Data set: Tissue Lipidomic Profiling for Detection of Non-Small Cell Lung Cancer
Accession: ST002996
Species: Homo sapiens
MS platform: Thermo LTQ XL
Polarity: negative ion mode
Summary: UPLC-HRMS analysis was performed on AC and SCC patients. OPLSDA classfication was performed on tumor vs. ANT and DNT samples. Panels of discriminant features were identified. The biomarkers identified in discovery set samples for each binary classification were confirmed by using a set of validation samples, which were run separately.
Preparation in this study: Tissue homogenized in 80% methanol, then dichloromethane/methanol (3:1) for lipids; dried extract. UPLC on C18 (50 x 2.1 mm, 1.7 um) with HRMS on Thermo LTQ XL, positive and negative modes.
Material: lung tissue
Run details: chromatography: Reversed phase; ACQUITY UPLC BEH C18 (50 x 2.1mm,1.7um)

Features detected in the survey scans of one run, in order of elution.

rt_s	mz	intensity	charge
805	637.5876	6.9e5	1
807	844.6060	1.2e7	1
807	833.6691	2.1e6	1
808	871.6902	2.6e6	1
808	896.6390	8.4e5	1
809	679.6065	1.1e6	-
809	710.6296	9.6e5	1
811	816.5744	1.2e6	1
811	842.5898	1.0e6	1
811	746.5906	6.4e5	1
811	885.5481	6.0e5	1
811	766.5378	5.3e5	1
812	845.6741	1.2e7	1
812	652.5873	7.9e5	1
813	678.6030	2.5e6	-
813	877.6996	8.0e5	1
813	922.6936	5.8e5	1
816	788.5434	5.3e6	1
816	832.6187	1.6e6	1
816	700.5274	7.8e5	1
818	750.5430	1.2e6	1
818	776.9579	9.9e5	2
818	875.6848	7.3e5	1
819	756.5899	2.5e6	1
819	806.6064	1.5e6	1
819	730.5736	5.3e5	1
820	1180.7922	3.0e6	1
820	782.6055	1.4e6	1
820	133.9979	5.5e5	-
821	842.6709	1.8e6	1
821	808.6209	7.7e5	1
821	676.6238	6.1e5	1
822	874.6989	5.4e5	-
823	858.6234	5.5e5	1
825	885.7049	4.6e6	1
826	682.5900	3.2e6	1
826	709.6089	1.5e6	1
826	133.9980	5.5e5	-
826	145.9980	5.4e5	-
827	859.6905	8.3e7	1
827	692.6194	7.4e7	1
827	760.6059	1.4e7	1
827	124.9976	1.3e6	-
827	646.6120	1.2e6	1
827	849.6606	5.5e5	1
828	112.9838	1.9e6	-
828	927.6765	1.4e6	1
828	799.6664	1.1e6	1
829	666.6033	1.3e7	1
829	734.5903	2.6e6	1
829	718.6343	1.9e6	1
829	656.5741	6.7e5	1
833	826.6316	8.7e5	1
833	771.6373	6.7e5	1
835	800.6159	1.5e6	1
836	856.6871	9.6e6	1
836	924.6726	8.5e5	1
837	846.6604	5.5e5	1
838	872.6372	4.9e6	1
841	706.6343	1.0e6	1
843	873.7060	2.1e6	1
843	124.9976	7.4e5	-
844	680.6189	4.1e6	1
844	748.6059	1.4e6	1
847	810.6371	9.4e5	1
847	784.6213	8.5e5	1
851	112.9839	2.4e6	-
852	678.6395	6.3e5	1
854	124.9976	8.2e5	-
855	788.6374	9.5e5	1
856	720.6500	1.7e6	1
857	887.7209	1.7e6	1
858	694.6351	2.8e7	1
858	711.6246	1.6e6	1
859	762.6219	8.5e6	1
859	684.6061	3.3e6	1
859	124.9977	1.0e6	-
861	828.6476	1.4e6	1
868	112.9839	2.8e6	-
871	708.6502	7.5e5	1
871	776.6373	6.0e5	1
877	112.9840	3.0e6	-
884	722.6659	6.2e5	1
884	790.6531	5.8e5	1
889	112.9840	3.2e6	-
890	248.9597	4.8e6	1
890	195.0239	6.9e5	1
932	134.8931	5.3e5	-
937	170.8319	2.0e6	1
937	181.0705	1.3e6	1
937	168.8349	1.2e6	-
938	206.9716	6.3e5	-
938	115.9191	5.8e5	-
941	112.9840	4.1e6	-
957	112.9840	5.2e6	-
957	124.9977	1.6e6	1
957	197.9620	1.5e6	1
957	181.0705	8.6e5	1
957	295.0639	7.0e5	1
957	180.9718	5.8e5	1
960	152.9766	5.3e5	-
961	248.9597	9.9e6	1
961	195.0239	1.5e6	-
961	154.9723	1.2e6	-
980	112.9840	3.4e6	-
